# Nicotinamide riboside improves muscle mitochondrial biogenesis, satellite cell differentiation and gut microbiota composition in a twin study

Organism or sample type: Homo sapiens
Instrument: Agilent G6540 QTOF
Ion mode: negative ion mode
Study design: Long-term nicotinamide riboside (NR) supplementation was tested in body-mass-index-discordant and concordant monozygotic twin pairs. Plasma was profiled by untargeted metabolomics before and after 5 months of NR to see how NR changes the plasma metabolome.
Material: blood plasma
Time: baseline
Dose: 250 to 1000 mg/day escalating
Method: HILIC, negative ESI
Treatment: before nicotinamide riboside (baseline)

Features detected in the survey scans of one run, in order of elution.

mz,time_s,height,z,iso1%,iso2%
630.424,203,1.9e3,-,-,-
480.561,203,1.9e3,-,-,-
781.000,203,1.9e3,-,-,-
568.995,203,1.9e3,-,-,-
330.700,203,1.8e3,-,-,-
682.997,203,1.8e3,-,-,-
622.995,203,1.8e3,-,-,-
646.997,203,1.8e3,-,-,-
560.996,203,1.8e3,-,-,-
414.996,203,1.8e3,-,-,-
710.999,203,1.8e3,-,-,-
680.997,203,1.7e3,-,-,-
528.993,203,1.7e3,-,-,-
726.998,203,1.5e3,-,-,-
993.004,203,1.5e3,-,-,-
791.002,203,1.5e3,-,-,-
650.990,203,1.4e3,-,-,-
766.998,203,1.4e3,-,-,-
783.000,203,1.4e3,-,-,-
406.629,203,1.3e3,-,-,-
136.863,203,1.3e3,-,-,-
772.994,203,1.3e3,-,-,-
808.998,203,1.3e3,-,-,-
867.001,203,1.3e3,-,-,-
336.691,203,1.2e3,-,-,-
985.003,203,1.2e3,-,-,-
965.012,203,1.1e3,-,-,-
352.991,204,2.1e3,-,-,-
514.995,204,2.1e3,-,-,-
630.995,204,2.1e3,-,-,-
344.989,204,2.0e3,-,-,-
654.997,204,2.0e3,-,-,-
392.988,204,2.0e3,-,-,-
614.996,204,1.9e3,-,-,-
584.992,204,1.9e3,-,-,-
690.995,204,1.8e3,-,-,-
602.995,204,1.8e3,-,-,-
364.992,204,1.8e3,-,-,-
254.990,204,1.8e3,-,-,-
634.996,204,1.8e3,-,-,-
698.995,204,1.7e3,-,-,-
478.998,204,1.7e3,-,-,-
252.993,204,1.7e3,-,-,-
640.993,204,1.7e3,-,-,-
811.003,204,1.7e3,-,-,-
428.990,204,1.6e3,-,-,-
797.000,204,1.6e3,-,-,-
220.987,204,1.6e3,-,-,-
803.001,204,1.5e3,-,-,-
849.001,204,1.5e3,-,-,-
694.999,204,1.5e3,-,-,-
764.994,204,1.5e3,-,-,-
829.002,204,1.5e3,-,-,-
807.000,204,1.4e3,-,-,-
921.004,204,1.4e3,-,-,-
258.995,204,1.3e3,-,-,-
494.992,205,2.0e3,-,-,-
662.997,205,1.9e3,-,-,-
284.994,205,1.9e3,-,-,-
478.993,205,1.8e3,-,-,-
606.995,205,1.8e3,-,-,-
678.997,205,1.7e3,-,-,-
492.995,205,1.7e3,-,-,-
794.999,205,1.5e3,-,-,-
925.006,205,1.5e3,-,-,-
738.999,205,1.5e3,-,-,-
853.001,205,1.4e3,-,-,-
765.004,205,1.4e3,-,-,-
774.999,205,1.4e3,-,-,-
260.994,205,1.2e3,-,-,-
216.993,205,1.2e3,-,-,-
340.995,205,2.1e3,-,-,-
580.996,205,2.1e3,-,-,-
524.994,205,2.0e3,-,-,-
280.986,205,2.0e3,-,-,-
518.993,205,2.0e3,-,-,-
578.996,205,1.9e3,-,-,-
550.993,205,1.9e3,-,-,-
734.997,205,1.9e3,-,-,-
372.997,205,1.8e3,-,-,-
496.996,205,1.8e3,-,-,-
404.997,205,1.8e3,-,-,-
410.992,205,1.8e3,-,-,-
592.997,205,1.8e3,-,-,-
620.995,205,1.7e3,-,-,-
462.994,205,1.7e3,-,-,-
813.000,205,1.6e3,-,-,-
706.997,205,1.5e3,-,-,-
723.002,205,1.5e3,-,-,-
801.001,205,1.5e3,-,-,-
272.991,205,1.4e3,-,-,-
887.001,205,1.4e3,-,-,-
180.989,205,1.3e3,-,-,-
891.003,205,1.3e3,-,-,-
266.998,205,1.2e3,-,-,-
1039.000,205,1.2e3,-,-,-
296.997,206,2.1e3,-,-,-
316.993,206,2.1e3,-,-,-
506.993,206,2.0e3,-,-,-
512.997,206,1.9e3,-,-,-
